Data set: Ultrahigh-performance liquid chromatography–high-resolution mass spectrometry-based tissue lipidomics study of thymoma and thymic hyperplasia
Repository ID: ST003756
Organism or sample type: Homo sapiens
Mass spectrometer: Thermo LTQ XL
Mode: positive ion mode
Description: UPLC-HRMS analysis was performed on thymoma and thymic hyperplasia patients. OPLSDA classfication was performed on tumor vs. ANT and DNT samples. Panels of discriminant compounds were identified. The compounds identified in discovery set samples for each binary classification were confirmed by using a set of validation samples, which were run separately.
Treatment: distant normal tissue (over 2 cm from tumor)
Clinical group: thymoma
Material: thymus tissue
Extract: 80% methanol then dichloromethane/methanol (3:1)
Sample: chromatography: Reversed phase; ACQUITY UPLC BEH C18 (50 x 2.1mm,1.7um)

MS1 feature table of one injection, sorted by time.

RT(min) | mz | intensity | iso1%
8.45 | 764.572 | 1.4e4 | -
8.45 | 196.809 | 8.8e3 | -
8.45 | 807.614 | 7.3e3 | 41
8.45 | 773.535 | 5.8e3 | 74
8.45 | 734.526 | 4.7e3 | 53
8.45 | 775.551 | 4.5e3 | -
8.46 | 663.452 | 6.8e4 | 34
8.46 | 582.508 | 6.5e4 | 28
8.46 | 478.291 | 2.3e4 | 22
8.46 | 708.481 | 1.3e4 | 48
8.46 | 708.544 | 9.1e3 | 65
8.46 | 114.110 | 5.6e3 | -
8.46 | 240.180 | 4.7e3 | -
8.46 | 708.467 | 4.7e3 | -
8.46 | 231.116 | 4.4e3 | -
8.46 | 708.559 | 4.3e3 | -
8.46 | 495.233 | 3.8e3 | -
8.48 | 837.614 | 2.8e4 | 28
8.48 | 686.570 | 2.7e4 | 42
8.48 | 658.539 | 2.1e4 | 45
8.48 | 156.149 | 4.9e3 | -
8.48 | 187.126 | 4.8e3 | -
8.48 | 778.570 | 4.1e3 | -
8.48 | 608.372 | 3.9e3 | -
8.48 | 752.534 | 3.9e3 | -
8.48 | 906.258 | 3.7e3 | -
8.50 | 210.196 | 4.1e3 | -
8.52 | 182.165 | 7.4e3 | -
8.53 | 744.569 | 4.0e3 | 68
8.55 | 115.122 | 6.8e4 | -
8.55 | 712.585 | 9.5e3 | 44
8.55 | 378.999 | 3.9e3 | -
8.57 | 174.160 | 7.7e4 | 5
8.57 | 145.169 | 5.4e4 | 4
8.57 | 719.604 | 1.8e4 | 37
8.57 | 324.216 | 1.5e4 | -
8.57 | 104.106 | 1.5e4 | -
8.57 | 114.091 | 1.1e4 | -
8.57 | 684.553 | 7.2e3 | -
8.57 | 159.149 | 6.1e3 | -
8.57 | 186.149 | 3.7e3 | -
8.59 | 460.267 | 8.1e3 | -
8.60 | 116.106 | 1.5e4 | -
8.60 | 143.154 | 9.0e3 | -
8.60 | 495.231 | 4.0e3 | -
8.62 | 250.956 | 4.0e4 | -
8.64 | 116.143 | 3.2e4 | -
8.64 | 862.628 | 6.8e3 | 59
8.64 | 122.096 | 6.0e3 | -
8.64 | 550.627 | 4.0e3 | -
8.66 | 611.606 | 4.4e3 | -
8.67 | 726.543 | 4.7e4 | 40
8.71 | 838.556 | 3.4e4 | 46
8.71 | 1076.028 | 6.1e3 | -
8.71 | 212.149 | 4.5e3 | -
8.72 | 752.556 | 3.8e4 | 50
8.72 | 700.526 | 1.8e4 | -
8.72 | 744.604 | 8.0e3 | 67
8.72 | 750.598 | 4.8e3 | -
8.72 | 913.604 | 3.7e3 | -
8.74 | 734.642 | 2.0e4 | -
8.74 | 734.657 | 1.5e4 | 46
8.74 | 196.807 | 1.3e4 | -
8.74 | 732.560 | 7.4e3 | 66
8.74 | 734.827 | 7.3e3 | 92
8.74 | 735.659 | 6.5e3 | -
8.74 | 734.192 | 5.0e3 | -
8.76 | 520.507 | 2.0e4 | 31
8.76 | 850.534 | 1.8e4 | 58
8.76 | 734.432 | 1.5e4 | 90
8.76 | 757.552 | 1.4e4 | -
8.76 | 734.717 | 1.4e4 | -
8.76 | 735.431 | 1.0e4 | -
8.76 | 822.540 | 9.3e3 | -
8.76 | 734.933 | 6.4e3 | -
8.76 | 734.879 | 6.4e3 | 88
8.76 | 735.346 | 4.2e3 | -
8.77 | 734.624 | 5.1e4 | 45
8.77 | 815.559 | 4.9e4 | 29
8.77 | 734.505 | 4.1e4 | -
8.77 | 735.533 | 3.0e4 | -
8.77 | 734.669 | 2.4e4 | 38
8.77 | 734.373 | 1.3e4 | 148
8.77 | 734.364 | 1.1e4 | 153
8.77 | 735.440 | 1.0e4 | -
8.77 | 701.529 | 8.5e3 | -
8.77 | 183.770 | 8.5e3 | -
8.77 | 735.361 | 5.1e3 | 117
8.77 | 734.968 | 4.8e3 | -
8.79 | 734.334 | 8.8e3 | 89
8.79 | 734.912 | 7.0e3 | 116
8.79 | 745.555 | 6.8e3 | 85
8.79 | 735.171 | 6.8e3 | 134
8.79 | 734.233 | 5.9e3 | -
8.79 | 734.999 | 5.6e3 | -
8.79 | 734.938 | 4.1e3 | -
8.80 | 736.547 | 1.2e4 | 72
8.80 | 734.346 | 8.3e3 | 94
8.80 | 734.279 | 8.3e3 | 101
8.80 | 734.903 | 7.0e3 | 87
8.80 | 734.357 | 6.9e3 | 110
8.80 | 735.769 | 4.5e3 | -
8.80 | 773.525 | 4.4e3 | -
8.80 | 736.505 | 4.2e3 | -
8.82 | 756.549 | 4.2e4 | -
8.82 | 735.508 | 1.8e4 | 39
8.82 | 734.856 | 1.2e4 | -
8.82 | 753.584 | 8.6e3 | -
8.82 | 735.400 | 6.6e3 | -
8.82 | 735.746 | 5.8e3 | -
8.82 | 734.310 | 5.6e3 | -
8.82 | 734.251 | 4.9e3 | -
8.82 | 735.192 | 4.3e3 | -
8.82 | 890.527 | 4.1e3 | -
8.83 | 734.662 | 3.3e4 | 28
8.83 | 735.665 | 1.3e4 | -
8.83 | 801.566 | 1.3e4 | 47
8.83 | 734.402 | 1.2e4 | 77
8.83 | 183.895 | 9.7e3 | -
8.83 | 734.952 | 6.6e3 | -
8.83 | 745.063 | 6.2e3 | -
8.83 | 735.210 | 5.3e3 | -
8.83 | 198.697 | 5.1e3 | -
8.83 | 1135.842 | 4.9e3 | -
8.85 | 734.512 | 4.7e4 | 44
8.85 | 798.597 | 2.7e4 | 52
8.85 | 183.645 | 2.3e4 | 14
8.85 | 734.678 | 2.3e4 | 33
8.85 | 735.497 | 1.8e4 | -
8.85 | 734.464 | 1.7e4 | 63
8.85 | 761.522 | 1.7e4 | -
8.85 | 734.439 | 1.4e4 | -
8.85 | 737.593 | 1.3e4 | -
8.85 | 734.380 | 1.2e4 | 55
8.85 | 734.801 | 1.1e4 | -
8.85 | 734.816 | 1.0e4 | -
8.85 | 734.349 | 8.8e3 | 176
8.85 | 759.068 | 7.5e3 | -
8.85 | 734.212 | 6.8e3 | -
8.85 | 1149.341 | 6.0e3 | 69
8.85 | 772.521 | 6.0e3 | -
8.85 | 182.904 | 5.9e3 | -
8.85 | 734.246 | 5.8e3 | -
8.85 | 728.823 | 5.7e3 | -
8.85 | 196.890 | 5.2e3 | -
8.85 | 196.729 | 5.1e3 | -
8.85 | 166.018 | 4.9e3 | -
8.85 | 1112.345 | 4.5e3 | -
8.87 | 734.527 | 4.6e4 | -
8.87 | 734.756 | 1.1e4 | -
8.87 | 734.317 | 6.8e3 | -
8.87 | 186.982 | 5.4e3 | -
8.87 | 186.976 | 5.2e3 | -
8.87 | 984.516 | 4.6e3 | -
8.87 | 1162.861 | 4.5e3 | -
8.88 | 731.578 | 2.4e4 | 39
8.88 | 761.542 | 2.1e4 | -
8.88 | 196.813 | 1.9e4 | -
8.88 | 731.551 | 1.2e4 | -
8.88 | 186.854 | 1.0e4 | -
8.88 | 731.673 | 9.3e3 | -
8.88 | 1142.266 | 4.8e3 | -
8.88 | 761.356 | 4.8e3 | -
8.90 | 761.611 | 6.9e4 | -
8.90 | 760.524 | 5.0e4 | 47
8.90 | 731.588 | 2.9e4 | 38
8.90 | 731.629 | 2.3e4 | 52
8.90 | 783.568 | 2.2e4 | -
8.90 | 760.394 | 1.7e4 | 63
8.90 | 762.558 | 1.6e4 | -
8.90 | 760.839 | 1.3e4 | -
8.90 | 730.539 | 1.0e4 | -
8.90 | 761.315 | 8.2e3 | -
8.90 | 198.682 | 7.7e3 | -
8.90 | 734.794 | 7.6e3 | -
8.90 | 760.212 | 6.5e3 | -
8.91 | 768.549 | 5.2e4 | 60
8.91 | 196.811 | 2.3e4 | -
8.91 | 760.445 | 1.4e4 | -
8.91 | 198.685 | 1.2e4 | -
8.91 | 760.322 | 1.1e4 | -
8.91 | 760.377 | 9.2e3 | 215
8.91 | 782.601 | 6.8e3 | -
8.91 | 761.197 | 6.7e3 | -
8.91 | 771.573 | 6.6e3 | -
8.91 | 198.679 | 6.0e3 | -
8.93 | 760.493 | 2.7e4 | -
8.93 | 760.704 | 2.6e4 | -
8.93 | 761.516 | 1.9e4 | -
8.93 | 761.467 | 1.3e4 | -
8.93 | 734.491 | 1.2e4 | -
8.93 | 760.802 | 1.2e4 | 57
8.93 | 190.274 | 1.1e4 | -
8.93 | 760.263 | 1.0e4 | -
8.93 | 760.876 | 8.3e3 | -
8.93 | 760.926 | 7.6e3 | -
8.93 | 760.230 | 6.8e3 | -
8.93 | 761.107 | 5.6e3 | 158
8.93 | 761.807 | 5.4e3 | -
8.93 | 315.324 | 5.4e3 | -
8.93 | 190.753 | 4.3e3 | -
8.93 | 651.506 | 4.0e3 | -
8.94 | 761.556 | 6.7e4 | 28
8.94 | 190.148 | 3.0e4 | 14
8.94 | 196.802 | 2.4e4 | -
8.94 | 760.312 | 1.2e4 | 68
8.94 | 762.539 | 8.3e3 | -
8.94 | 1175.856 | 7.1e3 | -
8.94 | 241.421 | 5.9e3 | -
8.94 | 761.185 | 5.9e3 | -
8.94 | 766.713 | 5.2e3 | -
8.96 | 782.565 | 4.2e4 | -
8.96 | 198.688 | 1.5e4 | -
8.96 | 760.887 | 1.1e4 | -
8.96 | 760.282 | 1.1e4 | 135
8.96 | 760.973 | 8.8e3 | 76
8.96 | 760.256 | 5.9e3 | -
8.96 | 796.065 | 5.0e3 | -
8.96 | 168.909 | 4.9e3 | -
8.96 | 754.531 | 4.7e3 | -
8.96 | 169.020 | 4.0e3 | -
8.96 | 524.445 | 3.8e3 | -
8.97 | 811.576 | 3.9e4 | -
8.97 | 761.637 | 3.2e4 | 30
8.97 | 810.665 | 2.4e4 | 66
8.97 | 810.541 | 2.3e4 | 69
8.97 | 761.479 | 1.5e4 | -
8.97 | 794.751 | 1.0e4 | -
8.97 | 760.912 | 9.4e3 | 126
8.97 | 763.026 | 9.2e3 | -
8.97 | 1187.857 | 8.8e3 | -
8.97 | 760.305 | 8.6e3 | 78
8.97 | 760.951 | 8.2e3 | 80
8.97 | 776.540 | 7.0e3 | -
8.97 | 761.128 | 6.8e3 | -
8.97 | 760.144 | 5.4e3 | -
8.97 | 763.117 | 5.3e3 | -
8.99 | 760.538 | 7.1e4 | -
8.99 | 760.639 | 5.5e4 | 50
8.99 | 760.680 | 3.4e4 | 43
8.99 | 760.694 | 2.3e4 | 40
8.99 | 190.399 | 1.3e4 | -
8.99 | 810.721 | 1.2e4 | 60
8.99 | 760.333 | 9.7e3 | -
8.99 | 761.427 | 8.8e3 | 90
8.99 | 761.014 | 8.7e3 | -
8.99 | 761.152 | 8.5e3 | 210
8.99 | 760.932 | 8.1e3 | 126
8.99 | 772.074 | 7.4e3 | -
8.99 | 761.027 | 6.4e3 | 121
8.99 | 196.371 | 6.1e3 | -
8.99 | 1010.528 | 4.0e3 | -
9.00 | 760.453 | 3.1e4 | 55
9.00 | 760.726 | 2.8e4 | 40
9.00 | 760.713 | 2.6e4 | 44
9.00 | 760.438 | 1.9e4 | 76
9.00 | 876.550 | 1.6e4 | -
9.00 | 760.828 | 1.5e4 | 54
9.00 | 760.344 | 1.4e4 | 92
9.00 | 196.251 | 1.2e4 | -
9.00 | 760.980 | 8.9e3 | 93
9.00 | 759.583 | 8.8e3 | -
9.00 | 760.294 | 8.7e3 | -
9.00 | 761.743 | 8.2e3 | -
9.00 | 761.395 | 8.0e3 | 142
9.00 | 760.955 | 7.6e3 | -
9.00 | 811.758 | 7.4e3 | -
9.00 | 797.085 | 6.9e3 | 72
9.00 | 810.336 | 6.7e3 | -
9.00 | 761.136 | 6.1e3 | -
9.00 | 762.929 | 5.1e3 | -
9.00 | 760.108 | 4.8e3 | -
9.00 | 781.566 | 4.4e3 | -
9.02 | 760.469 | 2.5e4 | -
9.02 | 283.741 | 2.0e4 | -
9.02 | 564.533 | 1.6e4 | 42
9.02 | 760.399 | 1.4e4 | 138
9.02 | 760.782 | 1.4e4 | -
9.02 | 760.807 | 1.0e4 | -
9.02 | 794.742 | 9.5e3 | -
9.02 | 927.570 | 8.8e3 | -
9.02 | 760.350 | 8.6e3 | -
9.02 | 839.622 | 8.1e3 | -
9.02 | 760.917 | 8.0e3 | 73
9.02 | 965.666 | 7.9e3 | -
9.02 | 848.555 | 7.9e3 | -
9.02 | 618.028 | 7.8e3 | -
9.02 | 761.047 | 7.2e3 | 124
9.02 | 760.250 | 7.0e3 | -
9.02 | 760.240 | 6.4e3 | -
9.02 | 196.724 | 6.1e3 | -
9.02 | 763.334 | 6.0e3 | -
9.02 | 784.569 | 5.5e3 | -
9.02 | 522.595 | 5.3e3 | -
9.02 | 196.382 | 4.7e3 | -
9.03 | 760.654 | 5.9e4 | 44
9.03 | 196.805 | 2.4e4 | -
9.03 | 202.652 | 1.8e4 | -
9.03 | 832.578 | 1.7e4 | 59
9.03 | 760.415 | 1.6e4 | 128
9.03 | 760.819 | 1.3e4 | -
9.03 | 762.629 | 1.3e4 | -
9.03 | 429.187 | 1.0e4 | -
9.03 | 810.391 | 8.2e3 | 124
9.03 | 798.538 | 7.6e3 | -
9.03 | 761.379 | 7.5e3 | -
9.03 | 761.117 | 6.4e3 | -
9.05 | 810.628 | 7.4e4 | 41
9.05 | 810.517 | 2.1e4 | -
9.05 | 810.703 | 1.6e4 | 45
9.05 | 634.554 | 7.1e3 | -
9.05 | 761.266 | 6.9e3 | -
9.05 | 821.074 | 4.3e3 | -
9.05 | 850.536 | 4.1e3 | -
9.06 | 758.626 | 6.8e4 | 12
9.06 | 760.685 | 2.5e4 | -
9.06 | 196.806 | 2.4e4 | -
9.06 | 794.569 | 2.0e4 | 52
9.06 | 198.691 | 1.8e4 | -
9.06 | 273.493 | 1.6e4 | -
9.06 | 810.490 | 1.3e4 | 59
9.06 | 761.485 | 1.2e4 | -
9.06 | 810.711 | 1.2e4 | -
9.06 | 760.792 | 1.1e4 | -
9.06 | 202.903 | 9.2e3 | -
9.06 | 760.186 | 9.0e3 | -
9.06 | 762.546 | 8.8e3 | -
9.06 | 761.407 | 8.1e3 | -
9.06 | 707.576 | 6.9e3 | -
9.08 | 810.565 | 6.6e4 | -
9.08 | 814.609 | 2.1e4 | -
9.08 | 926.566 | 1.1e4 | -
9.08 | 877.553 | 1.0e4 | -
9.08 | 796.585 | 7.3e3 | -
9.08 | 811.697 | 5.5e3 | -
9.08 | 811.768 | 5.2e3 | -
9.08 | 810.359 | 4.0e3 | -
9.09 | 786.566 | 2.2e4 | -
9.09 | 196.802 | 1.9e4 | -
9.09 | 759.627 | 1.8e4 | -
9.09 | 787.643 | 8.2e3 | -
9.09 | 810.795 | 7.5e3 | -
9.09 | 198.697 | 6.7e3 | -
9.09 | 772.609 | 6.2e3 | -
9.09 | 812.576 | 6.0e3 | -
9.09 | 849.559 | 5.3e3 | -
9.09 | 933.624 | 5.2e3 | -
9.09 | 765.598 | 3.9e3 | -
9.11 | 796.619 | 1.8e4 | -
9.11 | 706.573 | 1.2e4 | -
9.11 | 916.542 | 3.9e3 | -
9.13 | 783.635 | 4.9e4 | 55
9.13 | 760.636 | 3.3e4 | -
9.13 | 810.498 | 1.4e4 | 51
9.13 | 810.692 | 1.4e4 | -
9.13 | 786.534 | 1.1e4 | -
9.13 | 761.496 | 7.7e3 | -
9.13 | 811.715 | 6.4e3 | -
9.13 | 786.501 | 5.6e3 | -
9.14 | 198.690 | 1.3e4 | -
9.14 | 932.619 | 8.8e3 | -
9.14 | 703.546 | 5.2e3 | -
9.14 | 786.486 | 5.2e3 | -
9.16 | 760.558 | 6.2e4 | -
9.16 | 810.570 | 4.3e4 | -
9.16 | 797.622 | 7.8e3 | -
9.16 | 813.546 | 5.9e3 | -
9.16 | 734.633 | 5.4e3 | -
9.17 | 760.524 | 2.3e4 | -
9.17 | 810.532 | 1.7e4 | -
9.17 | 786.534 | 7.8e3 | -
9.19 | 759.572 | 5.3e3 | -
9.19 | 728.557 | 3.8e3 | -
9.20 | 608.523 | 2.6e4 | 41
9.20 | 720.552 | 6.0e3 | -
9.20 | 783.608 | 6.0e3 | 42
9.20 | 126.054 | 4.3e3 | -
9.22 | 709.513 | 1.2e4 | -
9.22 | 761.536 | 1.2e4 | -
9.22 | 664.576 | 8.8e3 | -
9.22 | 460.267 | 5.5e3 | -
9.22 | 280.263 | 4.2e3 | -
9.24 | 812.541 | 1.0e4 | -
9.24 | 862.628 | 8.2e3 | 53
9.25 | 746.568 | 2.1e4 | -
9.25 | 782.604 | 1.4e4 | -
9.25 | 702.542 | 1.0e4 | -
9.25 | 906.603 | 5.9e3 | 70
9.27 | 636.555 | 1.8e4 | 38
9.27 | 760.509 | 7.3e3 | -
9.27 | 810.516 | 4.3e3 | -
9.29 | 708.510 | 2.8e4 | -
9.29 | 550.554 | 1.0e4 | 34
9.29 | 770.568 | 7.2e3 | -
9.29 | 550.626 | 5.9e3 | -
9.30 | 786.661 | 7.3e3 | -
9.30 | 150.112 | 4.7e3 | -
9.30 | 114.110 | 4.1e3 | -
9.32 | 566.548 | 1.2e4 | 30
9.32 | 747.572 | 8.8e3 | -
